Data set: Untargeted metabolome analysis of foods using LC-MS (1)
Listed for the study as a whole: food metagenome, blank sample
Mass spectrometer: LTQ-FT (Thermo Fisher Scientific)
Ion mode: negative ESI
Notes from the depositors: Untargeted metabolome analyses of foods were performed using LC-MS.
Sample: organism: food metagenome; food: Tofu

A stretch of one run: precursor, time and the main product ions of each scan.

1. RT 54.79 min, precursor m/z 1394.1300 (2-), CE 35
TALL (> 33 %)	1187.523	1205.538	1247.538	1333.546	1351.562
MEDIUM (8–33 %)	877.535	967.584	1025.584	1043.529	1051.546	1169.551	1229.589	1289.521	1375.393	1435.425
SHORT (≤ 8 %)	817.340	835.479	1033.380

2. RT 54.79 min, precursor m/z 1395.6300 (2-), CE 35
TALL (> 33 %)	1188.546	1206.559	1248.408	1334.541	1352.543
MEDIUM (8–33 %)	878.503	1026.536	1170.468	1187.736	1205.756	1207.521	1230.545	1249.498	1290.548	1335.698	1351.644	1353.587	1376.551

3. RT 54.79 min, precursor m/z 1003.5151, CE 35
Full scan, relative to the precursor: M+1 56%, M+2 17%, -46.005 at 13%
TALL (> 33 %)	977.375	985.493
MEDIUM (8–33 %)	817.403

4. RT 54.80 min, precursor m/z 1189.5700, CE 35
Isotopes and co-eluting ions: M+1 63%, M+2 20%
TALL (> 33 %)	1129.561	1147.619
MEDIUM (8–33 %)	881.534	925.576	967.448	1009.674	1025.545	1043.506
SHORT (≤ 8 %)	605.434	719.612	749.444	763.432	871.548	949.342	1061.554

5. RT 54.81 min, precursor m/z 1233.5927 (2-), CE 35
TALL (> 33 %)	1073.683	1191.595	1214.596	1393.623
MEDIUM (8–33 %)	702.723	945.679	969.320	1044.458	1053.638	1074.400	1173.474	1174.626	1897.302	1951.817	1967.434	1988.939	1993.310
SHORT (≤ 8 %)	1986.697

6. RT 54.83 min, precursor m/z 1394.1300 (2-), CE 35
TALL (> 33 %)	1187.646	1205.514	1247.485	1333.624	1351.570
MEDIUM (8–33 %)	877.411	967.421	1009.607	1169.564	1229.466	1231.671	1289.494	1375.517	1435.542
SHORT (≤ 8 %)	919.260	1025.568	1043.568	1051.623

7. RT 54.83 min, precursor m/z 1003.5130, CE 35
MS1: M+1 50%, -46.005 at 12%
TALL (> 33 %)	945.534
MEDIUM (8–33 %)	662.378	831.301	942.570	959.496	984.450	986.833
SHORT (≤ 8 %)	848.706	914.489	986.099

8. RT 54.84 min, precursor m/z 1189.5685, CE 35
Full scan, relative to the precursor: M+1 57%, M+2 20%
TALL (> 33 %)	967.511	1043.466	1129.622	1147.607
MEDIUM (8–33 %)	763.536	871.530	881.576	925.617	1009.531	1025.578
SHORT (≤ 8 %)	605.550	719.439	749.404	767.566	863.427	877.552	949.451	1061.507

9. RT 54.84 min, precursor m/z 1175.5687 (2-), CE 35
TALL (> 33 %)	1013.638	1157.500	1956.224	1961.019	1969.856	1995.760
MEDIUM (8–33 %)	667.439	808.916	810.429	951.978	1014.506	1072.022	1079.940	1889.561	1937.968	1976.713	1982.891	1989.444

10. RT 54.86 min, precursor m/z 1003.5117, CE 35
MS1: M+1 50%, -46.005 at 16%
TALL (> 33 %)	667.729	983.845
MEDIUM (8–33 %)	589.418	944.606	981.941

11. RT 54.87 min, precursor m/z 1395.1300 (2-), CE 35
TALL (> 33 %)	1188.537	1206.574	1247.862	1248.531	1290.508	1334.560	1352.607
MEDIUM (8–33 %)	878.465	968.436	1187.583	1205.483	1230.450	1289.564	1333.634	1351.567	1353.547	1376.658	1436.388

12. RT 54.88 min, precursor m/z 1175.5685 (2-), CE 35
TALL (> 33 %)	659.313	957.809	995.951	1012.805	1013.477	1014.127	1132.017	1848.562	1983.182
MEDIUM (8–33 %)	1777.409

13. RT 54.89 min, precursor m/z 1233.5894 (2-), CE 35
TALL (> 33 %)	1073.673	1393.489	1995.098	1999.614
MEDIUM (8–33 %)	1071.692	1191.366	1992.849
SHORT (≤ 8 %)	802.949	1115.430	1129.007	1173.692	1190.137	1590.402	1994.245

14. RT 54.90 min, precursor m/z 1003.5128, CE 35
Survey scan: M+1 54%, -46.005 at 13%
TALL (> 33 %)	914.604
MEDIUM (8–33 %)	655.433	756.026	800.063	899.703	916.448	960.380

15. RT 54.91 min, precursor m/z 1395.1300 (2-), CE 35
TALL (> 33 %)	1206.529	1248.529	1334.578	1351.562	1352.580
MEDIUM (8–33 %)	878.452	1187.584	1188.545	1205.554	1247.674	1289.668	1290.540	1332.481	1353.579	1376.558	1435.486	1436.381	1951.704

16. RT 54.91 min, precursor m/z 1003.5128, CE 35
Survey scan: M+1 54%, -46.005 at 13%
TALL (> 33 %)	505.431	521.462	662.456	741.681	798.539	800.415	894.377	946.552	965.829	987.386
MEDIUM (8–33 %)	419.328	448.903	544.136	597.694	814.212	882.777	943.679	983.590

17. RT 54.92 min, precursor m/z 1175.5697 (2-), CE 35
TALL (> 33 %)	1013.502	1129.426
MEDIUM (8–33 %)	687.461	849.516	957.351	969.245	995.371	1012.821	1014.111	1077.642	1078.914	1116.514	1131.730	1157.933	1393.798	1929.796	1981.977	1984.971

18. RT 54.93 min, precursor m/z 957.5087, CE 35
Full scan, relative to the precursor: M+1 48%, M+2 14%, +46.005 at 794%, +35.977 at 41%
TALL (> 33 %)	541.546	631.488	749.491	895.400	939.435
MEDIUM (8–33 %)	453.461	473.457	613.442	649.593	811.464
SHORT (≤ 8 %)	471.397	645.504	767.365

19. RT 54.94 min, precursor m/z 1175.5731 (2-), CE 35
TALL (> 33 %)	1011.659	1012.569	1133.229
MEDIUM (8–33 %)	483.329	596.714	686.744	822.536	830.288	847.337	950.386	1013.724	1156.596	1831.026	1956.669	1968.503
SHORT (≤ 8 %)	1878.489	1897.458	1966.118

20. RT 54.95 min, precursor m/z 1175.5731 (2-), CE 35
TALL (> 33 %)	957.524	958.635	1393.522	1394.647

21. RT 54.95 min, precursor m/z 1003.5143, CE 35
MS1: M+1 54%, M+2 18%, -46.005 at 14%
TALL (> 33 %)	369.423	503.697	521.377	553.353	634.439	830.235	858.891	894.170	961.705	986.138	987.329
MEDIUM (8–33 %)	413.983	763.952	801.501	905.289	906.520	963.604	969.828

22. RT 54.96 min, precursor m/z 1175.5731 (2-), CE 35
TALL (> 33 %)	957.539	958.539	1393.595	1394.621	1395.657
MEDIUM (8–33 %)	959.545

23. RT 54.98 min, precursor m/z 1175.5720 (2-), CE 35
TALL (> 33 %)	1987.300
MEDIUM (8–33 %)	1012.468	1922.412
SHORT (≤ 8 %)	1993.095

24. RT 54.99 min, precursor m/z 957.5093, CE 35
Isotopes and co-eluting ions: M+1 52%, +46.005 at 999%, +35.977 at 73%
TALL (> 33 %)	541.563	631.538	749.528	895.559	939.402
MEDIUM (8–33 %)	453.448	473.535	613.351	767.599	793.469	811.559
SHORT (≤ 8 %)	425.424	569.447	823.588

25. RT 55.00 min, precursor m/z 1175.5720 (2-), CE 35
TALL (> 33 %)	957.575	1393.506
MEDIUM (8–33 %)	958.648	1394.567

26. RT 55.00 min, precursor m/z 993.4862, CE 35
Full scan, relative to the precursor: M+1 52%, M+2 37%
TALL (> 33 %)	957.597

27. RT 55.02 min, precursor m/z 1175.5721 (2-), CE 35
TALL (> 33 %)	1985.667
MEDIUM (8–33 %)	1012.555
SHORT (≤ 8 %)	1101.462	1972.554

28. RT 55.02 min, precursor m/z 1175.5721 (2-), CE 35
TALL (> 33 %)	957.532	958.612	1393.561	1394.525

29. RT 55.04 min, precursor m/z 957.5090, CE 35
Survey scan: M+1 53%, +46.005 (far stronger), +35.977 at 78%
TALL (> 33 %)	541.472	631.443	632.454	749.490	895.473	939.461	940.482
MEDIUM (8–33 %)	453.462	473.427	474.490	542.572	613.417	750.497	767.770	811.610	812.661	896.443
SHORT (≤ 8 %)	793.485

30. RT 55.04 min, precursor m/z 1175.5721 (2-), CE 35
TALL (> 33 %)	957.541	958.558	1393.554	1394.611
MEDIUM (8–33 %)	959.614	1395.635	1993.785

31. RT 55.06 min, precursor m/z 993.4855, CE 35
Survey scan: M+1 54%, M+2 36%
TALL (> 33 %)	957.500

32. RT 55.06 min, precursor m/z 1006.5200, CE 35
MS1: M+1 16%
TALL (> 33 %)	608.446	610.495	651.463	694.461	740.588	830.384	894.830	986.299
MEDIUM (8–33 %)	722.431	772.622	876.226	895.554	987.060	987.794

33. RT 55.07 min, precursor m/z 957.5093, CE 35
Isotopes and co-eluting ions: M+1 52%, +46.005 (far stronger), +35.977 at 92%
TALL (> 33 %)	473.458	541.470	631.440	749.551	895.453	896.558	939.495	940.467
MEDIUM (8–33 %)	453.406	474.521	542.525	613.404	614.383	632.506	750.548	767.555	811.550	812.628

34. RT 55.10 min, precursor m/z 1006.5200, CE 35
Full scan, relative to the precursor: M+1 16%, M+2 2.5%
TALL (> 33 %)	505.777	529.706	594.376	634.123	664.432	666.740	732.445	741.503	744.210	842.640	894.676	985.910	988.268	991.630
MEDIUM (8–33 %)	384.087	708.467	755.781	886.077

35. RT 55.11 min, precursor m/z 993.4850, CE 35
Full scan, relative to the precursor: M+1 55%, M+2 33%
TALL (> 33 %)	958.601

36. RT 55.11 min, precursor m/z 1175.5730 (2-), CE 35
TALL (> 33 %)	957.563	958.513	1393.569	1394.516
MEDIUM (8–33 %)	959.583	1395.575

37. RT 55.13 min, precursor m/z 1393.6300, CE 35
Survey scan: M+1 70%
TALL (> 33 %)	1187.530	1205.538	1247.490	1333.536	1351.574
MEDIUM (8–33 %)	877.512	967.472	1009.542	1033.491	1169.510	1229.510	1289.440	1375.448
SHORT (≤ 8 %)	835.437	1025.524	1043.436	1051.575	1231.666

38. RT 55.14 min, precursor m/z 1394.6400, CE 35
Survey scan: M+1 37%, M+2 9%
TALL (> 33 %)	1187.532	1205.612	1247.482	1333.568	1351.536
MEDIUM (8–33 %)	877.540	967.418	1033.324	1051.579	1169.532	1188.580	1229.505	1231.630	1248.534	1289.475	1290.424	1352.520	1375.520

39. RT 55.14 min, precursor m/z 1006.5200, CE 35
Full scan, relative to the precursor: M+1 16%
TALL (> 33 %)	740.319	829.389	894.500	986.028	999.808
MEDIUM (8–33 %)	521.639	544.368	556.362	602.742	684.891	731.434	761.514	764.725	837.453	931.829	962.788	986.932
SHORT (≤ 8 %)	637.280

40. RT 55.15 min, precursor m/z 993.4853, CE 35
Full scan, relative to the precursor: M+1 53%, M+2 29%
TALL (> 33 %)	958.621

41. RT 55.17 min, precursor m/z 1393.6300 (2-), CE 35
TALL (> 33 %)	1187.604	1205.635	1247.572	1333.666	1351.592
MEDIUM (8–33 %)	877.439	967.535	1025.503	1043.602	1169.588	1229.575	1289.489	1375.413
SHORT (≤ 8 %)	791.510	817.474	1009.595	1033.306	1231.531

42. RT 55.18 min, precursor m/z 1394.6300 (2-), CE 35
TALL (> 33 %)	1187.547	1205.527	1247.500	1333.472	1351.585
MEDIUM (8–33 %)	877.439	967.411	1025.605	1051.515	1169.420	1188.592	1206.609	1229.421	1248.506	1289.425	1334.562	1352.586	1375.450

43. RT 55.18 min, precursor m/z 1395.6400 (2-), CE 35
TALL (> 33 %)	1188.559	1206.567	1248.555	1334.510	1352.562
MEDIUM (8–33 %)	878.565	968.478	1044.585	1052.270	1170.492	1205.728	1230.563	1247.937	1249.529	1290.430	1351.502	1353.701	1376.373

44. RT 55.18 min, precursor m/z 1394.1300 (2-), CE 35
TALL (> 33 %)	1187.578	1205.519	1247.493	1333.602	1351.558
MEDIUM (8–33 %)	817.444	877.419	967.407	1025.563	1043.455	1051.476	1169.428	1229.622	1231.612	1289.551	1375.379
SHORT (≤ 8 %)	1033.514	1309.546

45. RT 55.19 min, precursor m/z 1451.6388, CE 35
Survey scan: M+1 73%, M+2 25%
TALL (> 33 %)	1245.505	1263.595	1305.515	1391.674	1409.640
MEDIUM (8–33 %)	893.488	983.529	1041.599	1185.556	1203.521	1221.506	1289.492	1347.599	1433.311
SHORT (≤ 8 %)	1059.642	1091.331	1109.560	1408.977

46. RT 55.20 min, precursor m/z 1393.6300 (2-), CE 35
TALL (> 33 %)	1187.555	1205.611	1247.593	1333.501	1351.649	1937.383
MEDIUM (8–33 %)	877.558	967.573	1043.579	1169.558	1229.630	1231.592	1289.083	1289.685	1375.478
SHORT (≤ 8 %)	881.469	1009.382	1025.429

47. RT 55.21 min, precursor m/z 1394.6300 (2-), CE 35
TALL (> 33 %)	1187.576	1205.567	1247.583	1333.638	1351.591	1352.595
MEDIUM (8–33 %)	877.536	967.445	1169.527	1188.665	1206.492	1229.435	1248.494	1289.469	1290.532	1334.651	1375.489	1376.554

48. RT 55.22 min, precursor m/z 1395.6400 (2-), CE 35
TALL (> 33 %)	1206.551	1248.552	1334.607	1352.595
MEDIUM (8–33 %)	878.451	1026.509	1170.641	1187.897	1188.536	1189.627	1205.818	1230.528	1247.473	1249.456	1290.513	1335.615	1353.556	1376.497

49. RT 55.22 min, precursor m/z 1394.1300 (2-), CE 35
TALL (> 33 %)	1187.625	1205.547	1247.544	1333.560	1351.682
MEDIUM (8–33 %)	877.489	967.536	1025.531	1033.309	1051.485	1169.626	1229.502	1289.439	1375.443
SHORT (≤ 8 %)	817.166	835.509	1231.470	1351.064

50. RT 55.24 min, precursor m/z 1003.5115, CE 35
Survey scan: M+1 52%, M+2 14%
TALL (> 33 %)	983.487
MEDIUM (8–33 %)	654.927	841.799	873.541	982.501
SHORT (≤ 8 %)	957.517

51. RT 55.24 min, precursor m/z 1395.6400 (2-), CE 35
TALL (> 33 %)	1188.579	1206.608	1248.557	1334.590	1352.546
MEDIUM (8–33 %)	878.460	968.499	1026.522	1170.605	1187.684	1205.893	1230.561	1247.628	1290.497	1333.833	1351.766	1353.542	1376.417

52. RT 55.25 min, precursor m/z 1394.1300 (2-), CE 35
TALL (> 33 %)	1187.572	1205.520	1247.547	1333.503	1351.546
MEDIUM (8–33 %)	877.500	967.568	1025.516	1033.298	1043.658	1051.462	1169.512	1229.425	1231.611	1289.545	1375.429
SHORT (≤ 8 %)	817.392	1009.461

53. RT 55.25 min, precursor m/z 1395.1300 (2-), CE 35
TALL (> 33 %)	1188.623	1206.556	1248.619	1334.574	1352.587
MEDIUM (8–33 %)	877.462	878.451	1170.592	1187.674	1205.721	1230.616	1247.706	1290.533	1351.503	1376.589	1931.916	1970.608	1998.437

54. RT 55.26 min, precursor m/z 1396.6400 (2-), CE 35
TALL (> 33 %)	1189.601	1207.577	1249.568	1335.537	1353.634
MEDIUM (8–33 %)	879.455	1027.488	1045.578	1171.557	1188.556	1206.618	1231.501	1248.825	1291.563	1352.917	1354.597	1377.646
SHORT (≤ 8 %)	1336.647

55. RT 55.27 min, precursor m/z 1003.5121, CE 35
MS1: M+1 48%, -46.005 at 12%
TALL (> 33 %)	432.323	458.920	873.637	874.454
MEDIUM (8–33 %)	643.499	754.917	849.915

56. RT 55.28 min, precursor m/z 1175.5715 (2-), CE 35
TALL (> 33 %)	1996.185

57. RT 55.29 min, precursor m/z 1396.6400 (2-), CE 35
TALL (> 33 %)	1207.603	1249.517	1335.500	1353.488
MEDIUM (8–33 %)	879.527	1171.458	1189.003	1189.605	1206.813	1231.488	1248.635	1291.483	1354.690	1377.490
SHORT (≤ 8 %)	878.711	1026.676	1035.418	1233.549

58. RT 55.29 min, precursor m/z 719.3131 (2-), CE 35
TALL (> 33 %)	1393.563

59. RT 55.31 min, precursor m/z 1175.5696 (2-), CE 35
TALL (> 33 %)	1990.901
SHORT (≤ 8 %)	1981.564

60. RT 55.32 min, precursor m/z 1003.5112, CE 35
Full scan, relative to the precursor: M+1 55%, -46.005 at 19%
TALL (> 33 %)	520.379	586.578	688.467	707.285	874.729	916.317	928.776	961.196
MEDIUM (8–33 %)	414.079	441.373	858.688
